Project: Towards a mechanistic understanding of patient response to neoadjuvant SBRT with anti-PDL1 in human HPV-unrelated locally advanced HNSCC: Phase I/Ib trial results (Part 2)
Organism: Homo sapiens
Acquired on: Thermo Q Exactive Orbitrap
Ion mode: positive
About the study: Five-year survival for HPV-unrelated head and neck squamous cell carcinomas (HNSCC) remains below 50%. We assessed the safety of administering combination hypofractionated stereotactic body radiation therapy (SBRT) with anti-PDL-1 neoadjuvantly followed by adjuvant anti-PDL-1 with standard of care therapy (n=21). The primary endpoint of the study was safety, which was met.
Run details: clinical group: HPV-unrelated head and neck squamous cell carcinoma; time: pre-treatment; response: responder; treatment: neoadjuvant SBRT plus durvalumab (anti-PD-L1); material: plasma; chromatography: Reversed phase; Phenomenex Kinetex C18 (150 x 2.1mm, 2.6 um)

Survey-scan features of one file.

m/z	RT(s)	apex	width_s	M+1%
179.093	195	2.0e4	2	-
236.998	195	8.2e3	13	26
840.525	195	8.2e3	6	-
813.617	195	6.7e3	13	-
216.923	195	6.3e3	14	-
123.091	195	4.4e3	12	-
773.588	195	3.4e3	9	-
857.586	195	3.1e3	4	-
240.232	195	3.0e3	40	-
784.076	195	2.8e3	8	-
746.569	195	2.7e3	5	-
151.123	195	2.5e3	10	-
70.048	195	2.5e3	25	-
132.987	195	2.5e3	6	-
833.649	195	2.4e3	16	-
110.522	195	2.3e3	7	-
216.986	195	2.1e3	6	-
123.100	195	2.1e3	13	-
89.507	195	2.0e3	9	-
226.159	195	1.8e3	10	-
269.201	195	1.7e3	6	-
100.011	195	1.5e3	4	-
834.598	195	1.5e4	14	-
866.541	195	7.2e3	6	84
726.559	195	6.3e3	3	-
90.507	195	4.5e3	11	-
798.540	195	3.6e3	11	-
891.543	195	2.9e3	3	-
431.351	195	2.1e3	4	-
188.978	195	1.8e3	10	-
205.017	196	3.0e3	31	-
112.021	196	2.5e3	3	-
98.961	196	1.8e3	14	-
195.157	196	1.7e3	10	-
816.587	196	1.6e3	4	-
121.023	196	2.1e3	4	-
150.932	196	1.6e3	8	-
110.020	197	1.9e4	26	-
213.983	197	4.9e3	17	-
89.115	197	2.9e3	34	-
86.096	197	1.6e4	4	-
104.107	197	1.2e4	2	-
84.057	197	7.6e3	3	-
786.657	197	4.5e3	11	-
825.559	197	3.7e3	9	-
138.995	197	3.3e3	8	-
192.138	197	3.3e3	11	-
559.299	197	3.2e3	8	-
482.323	197	2.3e3	6	-
107.070	197	1.8e3	9	-
751.573	197	1.7e3	5	-
292.205	197	1.6e3	5	-
226.951	198	4.5e3	13	-
526.347	198	4.5e3	5	-
660.236	198	2.7e3	8	-
603.280	198	2.3e3	3	-
242.284	198	1.9e3	8	-
661.435	198	1.7e3	4	-
163.001	199	4.9e3	16	-
106.950	199	3.0e3	11	-
248.170	199	2.5e3	15	-
231.251	199	2.2e3	10	-
120.102	199	2.1e3	17	-
129.066	199	2.1e3	5	-
80.948	199	1.8e5	19	-
138.906	199	1.2e4	14	-
158.964	199	9.0e3	17	-
154.990	199	6.1e3	19	-
148.935	199	5.2e3	10	-
190.902	199	5.0e3	8	-
106.001	199	3.6e3	7	-
130.533	199	2.9e3	6	-
212.201	199	1.9e3	3	-
230.140	199	1.7e3	5	-
81.045	200	1.1e5	8	-
99.055	200	4.0e4	7	-
84.057	200	7.9e3	8	-
182.985	200	7.5e3	19	-
554.462	200	6.6e3	3	-
582.261	200	4.3e3	9	-
523.348	200	3.8e3	9	-
133.033	200	2.8e3	9	-
100.063	200	2.7e4	6	-
100.039	200	5.5e3	5	-
94.052	200	3.5e3	12	-
118.050	200	3.0e3	9	-
140.996	200	2.9e3	22	-
225.138	200	2.8e3	21	-
443.334	200	2.3e3	19	-
256.820	200	1.9e3	9	-
185.988	200	1.7e3	14	-
104.107	201	1.3e4	2	-
558.295	201	9.4e3	8	-
429.372	201	7.4e3	6	45
510.436	201	7.4e3	2	-
172.152	201	2.7e3	5	-
218.919	201	2.6e3	4	-
526.431	201	2.4e3	4	-
746.569	201	2.4e3	4	-
730.593	201	1.6e3	6	-
520.339	202	4.6e5	10	28
542.321	202	2.1e5	10	28
524.370	202	1.2e5	9	29
546.352	202	5.1e4	9	28
600.279	202	2.4e4	9	30
107.967	202	1.1e4	15	-
139.915	202	1.0e4	14	-
162.907	202	1.0e4	14	-
466.409	202	9.6e3	2	-
217.104	202	9.6e3	19	-
104.959	202	9.2e3	13	-
471.365	202	8.5e3	2	-
359.240	202	7.6e3	3	-
642.246	202	6.5e3	10	-
422.383	202	6.3e3	3	-
610.308	202	6.3e3	7	-
155.154	202	5.6e3	3	-
127.086	202	5.5e3	10	-
604.311	202	5.4e3	6	-
114.074	202	5.2e3	3	-
123.941	202	5.2e3	3	-
198.862	202	4.9e3	14	-
742.573	202	4.9e3	13	-
122.924	202	4.8e3	8	-
172.956	202	4.6e3	18	-
123.055	202	4.5e3	5	-
117.066	202	4.4e3	6	-
795.068	202	4.0e3	4	75
131.962	202	3.8e3	14	-
375.214	202	3.8e3	6	-
658.238	202	3.7e3	9	-
856.582	202	3.6e3	12	-
145.030	202	3.6e3	13	-
842.524	202	3.5e3	22	-
360.362	202	3.2e3	20	-
116.082	202	3.1e3	21	-
206.894	202	3.0e3	13	-
145.127	202	2.9e3	17	-
288.633	202	2.8e3	11	-
102.068	202	2.8e3	63	-
562.326	202	2.8e3	7	-
158.986	202	2.6e3	14	-
785.083	202	2.6e3	5	-
790.621	202	2.5e3	4	-
125.107	202	2.5e3	19	-
816.586	202	2.5e3	4	-
550.627	202	2.4e3	3	-
602.254	202	2.4e3	7	-
261.130	202	2.4e3	6	-
144.935	202	2.3e3	7	-
770.602	202	2.3e3	8	-
140.107	202	2.1e3	2	-
482.360	202	2.0e3	10	-
769.593	202	2.0e3	6	-
226.035	202	1.8e3	5	-
781.620	202	1.8e3	4	-
270.315	202	1.6e3	6	-
70.065	202	1.5e3	4	-
366.373	202	1.7e4	4	31
427.339	202	5.0e3	2	-
96.068	203	4.7e3	6	-
153.089	203	3.5e3	6	-
139.074	203	2.9e3	6	-
86.060	203	2.0e3	8	-
98.984	203	1.1e3	3	-
284.294	203	8.5e3	3	-
383.312	203	7.0e3	3	-
643.249	203	3.7e3	9	-
137.096	203	3.0e3	17	-
864.524	203	3.0e3	8	-
221.870	203	2.5e3	8	-
139.050	203	1.9e3	11	-
179.093	204	4.4e4	4	-
120.055	204	9.2e3	5	-
110.071	204	9.2e3	11	-
68.050	204	8.4e3	8	-
108.056	204	7.8e3	8	-
378.357	204	6.5e3	3	-
109.076	204	6.3e3	6	-
76.039	204	5.5e3	4	-
132.035	204	5.3e3	8	-
72.044	204	5.0e3	7	-
177.077	204	4.6e3	9	-
98.047	204	4.6e3	6	-
126.066	204	3.5e3	9	-
545.343	204	1.7e3	2	-
131.956	204	1.9e3	8	-
310.310	205	2.8e4	4	21
79.042	205	2.3e3	7	-
111.055	205	2.3e3	7	-
140.082	206	9.0e4	7	-
163.098	206	4.7e4	2	-
122.071	206	3.6e4	3	-
136.087	206	2.5e4	4	-
138.066	206	2.2e4	4	-
98.071	206	2.2e4	2	-
161.082	206	2.1e4	4	-
124.050	206	1.9e4	3	-
152.082	206	1.2e4	3	-
149.082	206	1.1e4	8	-
148.087	206	1.1e4	3	-
134.071	206	1.1e4	3	-
175.098	206	8.5e3	4	-
137.082	206	8.4e3	8	-
160.074	206	8.0e3	3	-
218.103	206	7.8e3	7	-
165.077	206	6.6e3	11	-
154.097	206	6.6e3	8	-
150.066	206	6.4e3	8	-
135.067	206	6.3e3	8	-
200.093	206	5.8e3	6	-
147.066	206	5.3e3	8	-
188.093	206	4.6e3	5	-
132.055	206	4.1e3	8	-
206.103	206	3.7e3	6	-
193.108	206	3.7e3	8	-
150.103	206	3.7e3	11	-
177.113	206	3.5e3	8	-
174.090	206	3.5e3	14	-
133.063	206	3.2e3	8	-
197.103	206	3.2e3	10	-
90.091	206	2.6e3	4	-
394.351	206	1.9e3	3	-
129.066	206	1.8e3	7	-
103.955	206	4.2e5	30	-
105.953	206	1.7e5	11	-
136.022	206	2.4e4	39	-
166.097	206	2.0e4	11	-
125.071	206	1.3e4	24	-
144.932	206	5.0e3	3	-
244.190	206	4.1e3	12	-
148.987	206	3.4e3	28	-
299.110	206	3.2e3	14	-
214.253	206	3.1e3	3	-
144.837	206	3.1e3	30	-
137.107	206	3.0e3	11	-
125.084	206	3.0e3	22	-
112.021	206	2.7e3	6	-
184.133	206	2.3e3	9	-
213.142	206	2.3e3	12	-
112.112	206	2.2e3	25	-
227.015	206	2.2e3	8	-
201.073	206	1.9e3	6	-
136.062	207	4.2e3	4	-
155.118	207	2.8e3	13	-
195.123	207	2.6e3	14	-
112.895	207	2.5e3	4	-
230.140	207	2.0e3	5	-
73.076	207	1.4e3	7	-
333.334	207	3.8e3	4	-
91.006	207	2.5e3	10	-
184.112	207	2.3e3	16	-
562.326	207	1.9e3	4	-
292.206	207	1.7e3	5	-
132.035	208	5.9e3	4	-
224.011	208	2.7e3	21	-
226.035	208	2.0e3	4	-
617.475	208	1.9e3	2	-
91.504	208	1.9e3	4	-
81.045	208	1.0e5	3	5
140.082	208	5.7e4	3	8
638.336	208	4.5e4	3	26
724.258	208	2.4e4	3	43
666.368	208	2.1e4	4	-
621.310	208	1.8e4	3	48
643.291	208	1.5e4	3	31
71.060	208	1.2e4	3	-
120.025	208	3.4e3	12	-
659.265	208	2.9e3	3	-
99.055	209	2.6e4	3	-
98.071	209	1.1e4	4	-
72.044	209	4.9e3	5	-
72.068	209	8.0e3	3	-
84.057	209	7.7e3	8	-
117.066	209	4.5e3	3	-
96.055	209	3.5e3	6	-
103.095	209	2.5e3	5	-
133.033	209	2.4e3	8	-
112.063	209	2.1e3	4	-
336.326	210	8.5e4	2	26
369.351	210	4.0e4	5	24
794.604	210	1.3e4	2	58
360.362	210	5.4e3	2	-
285.334	210	4.8e3	4	-
763.594	210	3.5e3	13	-
123.941	210	3.5e3	7	-
144.934	210	3.2e3	6	-
522.597	210	2.5e3	6	-
214.180	210	1.6e3	4	-
93.057	210	1.5e3	9	-
85.076	211	3.5e3	13	-
145.032	211	2.3e3	10	-
135.117	211	1.5e3	6	-
148.981	212	1.8e3	2	-
104.107	212	1.4e4	2	-
174.128	212	3.6e3	21	-
798.540	212	2.9e3	12	-
106.950	212	2.9e3	5	-
226.216	212	2.8e3	36	-
113.107	212	2.1e3	8	-
184.133	212	1.8e3	4	-
137.025	213	2.2e3	13	-
227.154	213	2.1e3	18	-
122.924	213	4.5e3	5	-
171.185	213	2.4e3	13	-
121.023	214	1.5e3	6	-
601.485	214	2.6e3	9	-
224.988	214	2.3e3	3	-
496.339	214	2.1e3	9	-
814.625	214	2.0e3	5	-
116.070	214	1.8e3	6	-
526.430	214	1.7e3	5	-
364.357	214	1.6e3	2	-
924.269	214	1.6e3	4	-
438.378	214	1.4e3	5	-
111.020	215	4.9e4	16	6
171.100	215	2.6e4	50	-
281.164	215	1.5e4	49	16
610.184	215	1.3e4	7	49
217.979	215	9.0e3	11	-
522.345	215	8.2e3	10	-
368.425	215	7.2e3	8	-
734.568	215	5.1e3	12	-
200.071	215	4.3e3	8	-
199.180	215	3.9e3	12	-
268.263	215	2.9e3	18	-
184.073	215	2.6e3	8	-
226.159	215	2.3e3	9	-
199.015	215	2.2e3	11	-
132.102	215	2.0e3	9	-
482.404	215	1.9e3	16	-
89.507	215	1.9e3	5	-
227.015	215	1.7e3	8	-
235.180	215	1.7e3	6	-
185.988	215	1.6e3	7	-
252.196	215	1.6e3	11	-
120.102	215	1.5e3	3	-
129.066	215	1.4e3	6	-
152.047	215	3.3e3	6	-
187.126	215	2.5e3	10	-
158.986	215	2.4e3	9	-
110.522	215	2.1e3	8	-
112.018	216	1.2e4	4	-
812.671	216	3.1e3	11	-
218.978	216	2.8e3	8	-
252.174	216	2.4e3	14	-
346.009	216	2.3e3	3	-
782.061	216	2.1e3	8	-
174.090	216	1.9e3	4	-
167.999	216	1.6e3	6	-
185.007	216	1.5e3	8	-
81.045	216	1.1e5	2	-
140.082	216	6.8e4	2	-
99.055	216	3.5e4	2	-
100.063	216	2.7e4	3	-
179.093	216	2.6e4	3	-
85.040	216	2.0e4	5	-
215.983	216	1.8e4	9	-
98.071	216	1.7e4	3	-
152.082	216	1.1e4	3	-
71.060	216	1.1e4	3	-
104.107	216	9.5e3	2	-
120.056	216	7.4e3	2	-
148.087	216	6.0e3	4	-
176.953	216	3.9e3	9	-
197.103	216	3.3e3	6	-
172.956	216	2.8e3	11	-
225.138	216	2.6e3	13	-
155.118	216	2.3e3	6	-
221.994	216	1.2e3	4	-
476.328	217	2.0e3	3	-
103.095	217	1.5e3	6	-
86.060	217	1.3e3	3	-
862.624	218	8.6e3	6	46
790.620	218	1.5e3	5	-
138.906	218	8.3e3	4	-
884.607	218	6.1e3	7	52
120.025	218	3.6e3	8	-
617.475	218	2.7e3	9	-
224.012	218	2.3e3	4	-
129.102	218	2.3e3	6	-
216.986	218	1.6e3	4	-
536.165	219	3.8e4	6	-
219.976	219	3.5e3	7	-
296.295	219	1.9e3	7	-
538.162	219	1.1e4	6	34
91.006	219	3.3e3	4	-
172.152	219	2.8e3	2	-
468.420	219	2.1e3	15	-
178.949	219	1.5e3	6	-
186.118	219	1.2e3	3	-
174.957	220	8.5e3	8	-
216.981	220	6.9e3	10	-
195.993	220	3.6e3	10	-
143.118	220	2.7e3	12	-
646.278	220	1.9e3	3	-
744.589	220	1.8e3	3	-
557.094	220	2.0e4	4	34
537.165	220	1.7e4	6	-
132.035	220	5.0e3	15	-
